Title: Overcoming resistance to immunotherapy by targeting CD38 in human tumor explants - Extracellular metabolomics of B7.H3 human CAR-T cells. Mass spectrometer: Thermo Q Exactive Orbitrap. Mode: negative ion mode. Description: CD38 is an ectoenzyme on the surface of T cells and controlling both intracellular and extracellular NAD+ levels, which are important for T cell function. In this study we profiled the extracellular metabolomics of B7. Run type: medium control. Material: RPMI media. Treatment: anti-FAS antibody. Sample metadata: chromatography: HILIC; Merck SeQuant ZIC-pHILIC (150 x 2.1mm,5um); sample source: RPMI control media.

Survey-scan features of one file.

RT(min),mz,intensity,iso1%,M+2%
6.30,149.047,2.0e6,-,-
6.30,289.037,1.1e6,12,-
6.30,128.039,7.9e5,-,-
6.30,322.040,6.1e5,-,-
6.30,107.036,4.1e5,-,-
6.30,298.989,3.7e5,-,-
6.30,100.040,3.5e5,-,-
6.30,285.085,3.5e5,-,-
6.30,319.077,3.3e5,-,-
6.30,233.030,3.1e5,-,-
6.30,288.041,3.1e5,-,-
6.30,156.053,2.4e5,-,-
6.30,353.049,2.1e5,-,-
6.32,115.020,2.3e6,4,-
6.32,142.998,1.9e6,6,-
6.32,116.050,9.7e5,-,-
6.32,114.024,7.1e5,-,-
6.32,211.008,4.5e5,-,-
6.32,163.025,3.1e5,-,-
6.32,148.037,2.6e5,-,-
6.32,377.048,2.4e5,-,-
6.32,322.009,2.3e5,-,-
6.34,150.039,1.5e6,-,-
6.34,87.009,5.8e5,-,-
6.34,359.079,4.6e5,-,-
6.34,407.172,2.1e5,-,-
6.34,355.110,2.1e5,-,-
6.36,149.043,2.3e5,-,-
6.38,257.077,6.6e5,13,-
6.38,299.068,6.1e5,-,-
6.38,188.049,4.1e5,-,-
6.38,150.048,2.5e5,-,-
6.38,128.074,2.4e5,-,-
6.40,128.030,1.0e6,-,-
6.42,192.002,3.7e5,-,-
6.42,303.001,3.3e5,-,-
6.42,89.002,2.8e5,-,-
6.42,89.047,2.5e5,-,-
6.42,187.110,2.1e5,-,-
6.44,158.061,2.8e5,-,-
6.46,122.024,2.4e5,-,-
6.48,323.041,5.0e5,-,-
6.48,127.996,2.7e5,-,-
6.49,251.094,4.3e5,-,-
6.49,224.028,3.4e5,-,-
6.49,293.068,2.6e5,-,-
6.51,225.024,1.3e6,-,-
6.51,155.002,1.3e6,-,-
6.51,254.015,1.2e6,-,-
6.51,283.068,3.4e5,-,-
6.51,207.013,2.7e5,-,-
6.53,128.031,9.9e5,-,-
6.53,147.047,6.7e5,-,-
6.53,430.084,3.0e5,-,-
6.55,232.020,3.0e5,-,-
6.55,349.125,2.8e5,-,-
6.57,301.042,2.6e5,-,-
6.59,295.033,2.2e5,-,-
6.61,159.015,3.0e5,-,-
6.63,89.027,5.0e5,12,-
6.63,202.119,4.0e5,-,-
6.67,236.004,2.4e5,-,-
6.69,123.902,2.3e5,-,-
6.73,232.924,3.7e5,-,-
6.75,155.001,1.4e6,-,-
6.75,270.101,4.0e5,-,-
6.80,232.924,6.3e5,-,-
6.80,194.906,3.5e5,-,-
6.86,306.058,2.6e5,-,-
6.86,153.030,2.3e5,-,-
6.88,231.943,2.1e5,-,-
6.92,209.949,2.1e6,12,15
6.94,257.986,2.0e6,-,-
6.94,111.009,1.4e6,-,-
6.94,146.082,8.9e5,7,-
6.94,243.899,3.3e5,-,-
6.96,275.996,3.8e5,-,-
6.96,339.927,3.6e5,-,-
6.96,357.938,3.1e5,-,-
7.00,99.006,5.0e5,-,-
7.00,203.023,3.0e5,-,-
7.02,201.025,2.3e6,-,-
7.04,297.990,4.3e5,-,-
7.06,141.017,1.2e6,-,-
7.06,364.037,8.0e5,-,-
7.06,341.120,3.2e5,-,-
7.06,228.987,2.8e5,-,-
7.06,342.043,2.4e5,-,-
7.08,320.062,1.1e6,26,-
7.09,278.124,2.5e6,13,-
7.09,430.084,2.1e6,15,-
7.09,408.090,1.8e6,-,-
7.09,317.044,9.7e5,-,-
7.09,210.038,9.7e5,-,-
7.09,117.019,7.6e5,-,-
7.09,302.051,7.3e5,-,-
7.09,188.092,7.1e5,-,-
7.09,302.000,6.2e5,-,-
7.09,270.047,6.1e5,-,-
7.09,327.996,4.5e5,-,-
7.09,283.085,3.9e5,-,-
7.09,446.058,3.9e5,-,-
7.09,248.077,3.6e5,-,-
7.09,201.113,3.1e5,-,-
7.11,469.100,2.5e6,24,-
7.11,439.089,2.1e6,-,-
7.11,323.062,1.8e6,21,-
7.11,295.033,1.5e6,-,-
7.11,227.960,1.3e6,-,-
7.11,163.024,1.3e6,-,-
7.11,196.061,1.2e6,-,-
7.11,324.033,9.9e5,-,-
7.11,73.029,6.9e5,-,-
7.11,468.104,6.7e5,-,-
7.11,230.103,6.4e5,-,-
7.11,438.093,6.4e5,-,-
7.11,177.040,6.2e5,-,-
7.11,307.067,6.1e5,-,-
7.11,116.036,6.0e5,-,-
7.11,169.087,5.8e5,-,-
7.11,82.030,3.7e5,-,-
7.11,429.149,2.9e5,-,-
7.11,91.739,2.8e5,-,-
7.13,144.030,2.0e6,-,-
7.13,146.046,1.6e6,-,-
7.13,291.035,1.6e6,-,-
7.13,226.083,1.6e6,-,-
7.13,131.010,9.3e5,-,-
7.13,228.087,9.1e5,-,-
7.13,246.061,9.0e5,-,-
7.13,319.047,7.8e5,-,-
7.13,149.045,7.6e5,-,-
7.13,275.057,7.0e5,-,-
7.13,362.018,6.5e5,-,-
7.13,331.067,6.4e5,-,-
7.13,83.014,6.2e5,-,-
7.13,298.054,5.8e5,-,-
7.13,292.082,5.7e5,-,-
7.13,321.091,5.6e5,-,-
7.13,247.045,5.4e5,-,-
7.13,163.061,5.1e5,-,-
7.13,303.053,5.1e5,-,-
7.13,293.051,5.0e5,-,-
7.13,262.064,4.2e5,-,-
7.13,273.061,3.9e5,-,-
7.13,293.114,3.8e5,-,-
7.13,256.046,3.6e5,-,-
7.13,301.056,3.1e5,-,-
7.13,369.007,2.7e5,-,-
7.13,207.051,2.6e5,-,-
7.15,201.040,1.9e6,-,-
7.15,176.002,1.9e6,-,-
7.15,128.020,1.7e6,-,-
7.15,139.999,1.5e6,-,-
7.15,128.052,1.4e6,-,-
7.15,365.036,1.3e6,-,-
7.15,193.035,1.3e6,-,-
7.15,259.129,1.3e6,-,-
7.15,127.004,8.5e5,-,-
7.15,215.067,8.1e5,-,-
7.15,363.057,7.8e5,-,-
7.15,142.998,7.7e5,-,-
7.15,329.051,6.9e5,-,-
7.15,98.025,6.6e5,-,-
7.15,417.067,6.6e5,-,-
7.15,140.986,6.1e5,-,-
7.15,345.063,6.0e5,-,-
7.15,156.030,5.7e5,-,-
7.15,198.040,5.0e5,-,-
7.15,273.042,5.0e5,-,-
7.15,339.068,4.7e5,-,-
7.15,114.019,4.7e5,-,-
7.15,257.030,4.4e5,-,-
7.15,169.014,4.4e5,-,-
7.15,186.017,4.1e5,-,-
7.15,285.024,3.9e5,-,-
7.15,214.035,3.3e5,-,-
7.15,74.025,2.7e5,-,-
7.17,168.078,1.5e6,-,-
7.17,155.001,1.5e6,-,-
7.17,116.067,1.4e6,-,-
7.17,277.056,1.4e6,-,-
7.17,335.062,1.1e6,-,-
7.17,191.031,1.0e6,-,-
7.17,383.046,6.8e5,-,-
7.17,317.018,6.4e5,-,-
7.17,377.072,6.2e5,-,-
7.17,231.031,4.6e5,-,-
7.17,270.101,4.1e5,-,-
7.17,203.082,4.0e5,-,-
7.17,339.123,3.7e5,-,-
7.17,158.046,3.1e5,-,-
7.17,221.066,3.0e5,-,-
7.17,389.072,2.9e5,-,-
7.17,303.035,2.7e5,-,-
7.19,199.024,1.4e6,-,-
7.19,274.056,1.4e6,-,-
7.19,158.014,1.1e6,-,-
7.19,289.056,7.8e5,-,-
7.19,330.063,5.8e5,-,-
7.19,165.991,5.4e5,-,-
7.19,172.025,3.0e5,-,-
7.19,232.020,2.1e5,-,-
7.21,180.033,1.5e6,-,-
7.21,283.118,9.6e5,23,-
7.21,203.019,3.7e5,-,-
7.21,212.017,3.0e5,-,-
7.23,359.062,4.9e5,-,-
7.23,205.035,4.3e5,-,-
7.23,427.133,4.3e5,-,-
7.23,339.104,3.8e5,-,-
7.23,273.025,3.1e5,-,-
7.23,277.024,2.7e5,-,-
7.25,159.066,1.5e6,-,-
7.25,186.077,6.7e5,-,-
7.25,254.015,6.6e5,-,-
7.25,121.082,4.2e5,-,-
7.25,116.078,3.8e5,-,-
7.25,190.009,3.4e5,-,-
7.25,301.042,2.6e5,-,-
7.25,116.081,2.3e5,-,-
7.27,245.030,1.1e6,-,-
7.27,171.041,3.4e5,-,-
7.27,116.037,3.4e5,-,-
7.29,99.009,1.8e6,-,-
7.29,229.035,1.2e6,13,-
7.29,197.045,3.2e5,-,-
7.29,208.059,3.2e5,-,-
7.29,169.098,2.8e5,-,-
7.29,80.012,2.7e5,-,-
7.29,241.035,2.6e5,-,-
7.29,360.971,2.1e5,-,-
7.29,371.094,2.1e5,-,-
7.31,170.997,1.5e6,-,-
7.31,304.067,1.1e6,-,-
7.31,214.021,1.1e6,-,-
7.31,187.097,4.2e5,-,-
7.31,236.004,2.8e5,-,-
7.31,108.020,2.4e5,-,-
7.31,325.042,2.2e5,-,-
7.31,280.069,2.2e5,-,-
7.31,236.105,2.1e5,-,-
7.32,319.067,9.4e5,-,-
7.32,114.051,8.0e5,-,-
7.32,152.023,4.5e5,-,-
7.32,173.056,3.8e5,-,-
7.32,86.025,3.6e5,-,-
7.32,113.996,2.8e5,-,-
7.32,308.098,2.6e5,-,-
7.34,263.040,7.5e5,14,-
7.34,278.938,5.5e5,-,-
7.34,116.068,4.5e5,-,-
7.34,114.061,3.8e5,-,-
7.34,203.056,3.7e5,-,-
7.34,116.040,2.4e5,-,-
7.36,115.003,1.2e6,-,-
7.36,215.837,3.5e5,-,-
7.38,391.088,5.5e5,20,-
7.38,115.053,5.3e5,-,-
7.38,156.078,4.1e5,-,-
7.38,145.050,3.6e5,-,-
7.40,391.032,6.7e5,-,-
7.40,295.994,2.9e5,-,-
7.40,142.051,2.5e5,-,-
7.40,256.236,2.4e5,-,-
7.40,119.066,2.3e5,-,-
7.42,293.997,1.6e6,-,-
7.42,166.054,1.5e6,-,-
7.42,251.003,5.2e5,-,-
7.42,361.077,3.4e5,-,-
7.44,91.040,1.5e6,-,-
7.44,114.059,6.4e5,14,-
7.44,182.046,2.7e5,-,-
7.44,172.046,2.1e5,-,-
7.46,371.974,9.8e5,-,-
7.46,114.023,2.1e5,-,-
7.48,461.074,3.0e5,-,-
7.48,450.948,2.9e5,-,-
7.50,351.074,1.2e6,15,-
7.50,470.104,5.1e5,-,-
7.50,390.981,4.2e5,-,-
7.50,239.019,3.6e5,-,-
7.50,350.078,3.4e5,-,-
7.50,239.140,3.1e5,-,-
7.52,117.036,9.7e5,-,-
7.52,287.040,6.2e5,-,-
7.52,123.902,3.3e5,-,-
7.52,320.079,2.3e5,-,-
7.52,465.105,2.1e5,-,-
7.54,187.109,5.2e5,-,-
7.54,159.030,4.9e5,-,-
7.54,185.056,4.6e5,-,-
7.54,177.057,3.1e5,-,-
7.54,201.004,2.6e5,-,-
7.55,421.115,1.8e6,22,-
7.55,105.019,1.2e6,-,-
7.55,180.058,8.9e5,-,-
7.55,255.034,7.5e5,-,-
7.55,311.115,6.9e5,-,-
7.55,366.037,3.1e5,-,-
7.55,180.055,2.9e5,-,-
7.55,405.132,2.5e5,-,-
7.55,340.052,2.2e5,-,-
7.57,333.012,7.0e5,-,-
7.57,332.135,5.1e5,-,-
7.57,420.119,4.7e5,-,-
7.57,442.016,4.0e5,-,-
7.57,453.088,3.4e5,-,-
7.57,294.179,3.0e5,-,-
7.57,531.115,2.9e5,-,-
7.57,162.056,2.6e5,-,-
7.57,332.016,2.3e5,-,-
7.57,220.046,2.1e5,-,-
7.59,265.056,1.6e6,12,-
7.59,163.040,1.5e6,11,-
7.59,443.012,1.4e6,19,-
7.59,286.054,1.0e6,40,-
7.59,237.124,8.8e5,-,-
7.59,119.050,8.3e5,-,-
7.59,361.140,6.8e5,21,-
7.59,405.104,6.5e5,27,-
7.59,181.063,4.5e5,-,-
7.59,242.041,4.1e5,-,-
7.59,291.072,3.7e5,-,-
7.59,219.050,3.4e5,-,-
7.59,212.075,3.1e5,-,-
7.59,469.083,2.4e5,-,-
7.59,369.030,2.2e5,-,-
7.61,573.116,2.4e6,27,15
7.61,365.035,2.1e6,-,-
7.61,399.096,1.1e6,21,-
7.61,252.087,1.1e6,24,-
7.61,189.090,8.7e5,-,-
7.61,218.022,6.0e5,-,-
7.61,198.954,6.0e5,-,-
7.61,586.179,5.7e5,33,-
7.61,153.019,4.8e5,-,-
7.61,364.039,4.6e5,-,-
7.61,339.110,4.6e5,-,-
7.61,391.154,4.3e5,-,-
7.61,379.122,3.1e5,-,-
7.61,154.062,2.7e5,-,-
7.61,364.059,2.2e5,-,-
7.61,534.146,2.2e5,-,-
7.61,362.018,2.1e5,-,-
7.61,276.072,2.1e5,-,-
7.63,168.078,2.3e6,10,-
7.63,264.077,1.5e6,-,-
7.63,393.149,1.0e6,10,-
7.63,352.088,6.3e5,-,-
7.63,141.019,5.1e5,-,-
7.63,120.066,4.7e5,-,-
7.63,287.058,4.5e5,-,-
7.63,169.014,3.6e5,-,-
7.63,336.898,2.8e5,-,-
7.63,178.051,2.5e5,-,-
7.63,369.047,2.0e5,-,-
7.65,219.175,4.7e5,26,-
7.65,221.047,4.1e5,-,-
7.65,189.076,3.9e5,-,-
7.65,260.053,3.1e5,-,-
7.65,249.061,2.8e5,-,-
7.65,388.001,2.7e5,-,-
7.65,345.082,2.7e5,-,-
7.65,382.958,2.7e5,-,-
7.67,304.981,1.7e6,-,-
7.67,300.039,1.2e6,-,-
7.67,285.974,8.6e5,-,-
7.67,207.996,8.5e5,-,-
7.67,170.046,6.6e5,-,-
7.67,374.078,5.9e5,-,-
7.67,203.037,4.0e5,-,-
7.67,328.048,3.4e5,-,-
7.67,456.131,2.4e5,-,-
7.67,288.967,2.1e5,-,-
7.69,375.074,2.3e6,13,-
7.69,233.047,2.2e6,10,-
7.69,249.042,5.3e5,-,-
7.69,364.948,5.2e5,-,-
7.69,303.984,4.4e5,-,-
7.69,163.113,3.8e5,-,-
7.69,287.969,3.4e5,-,-
7.69,363.120,2.5e5,-,-
7.69,291.052,2.1e5,-,-
7.71,218.035,1.7e6,-,-
7.71,117.036,8.7e5,-,-
7.71,154.947,7.0e5,-,-
7.71,232.924,5.6e5,-,-
7.71,278.068,4.8e5,-,-
7.71,305.032,4.7e5,-,-
7.71,232.050,4.5e5,-,-
7.71,88.040,2.7e5,-,-
7.71,263.058,2.5e5,-,-
7.71,116.040,2.5e5,-,-
7.71,429.079,2.2e5,-,-
7.71,144.066,2.1e5,-,-
7.73,172.958,2.4e6,-,-
7.73,303.035,1.2e6,-,-
7.73,142.014,1.1e6,-,-
7.73,100.985,1.0e6,-,-
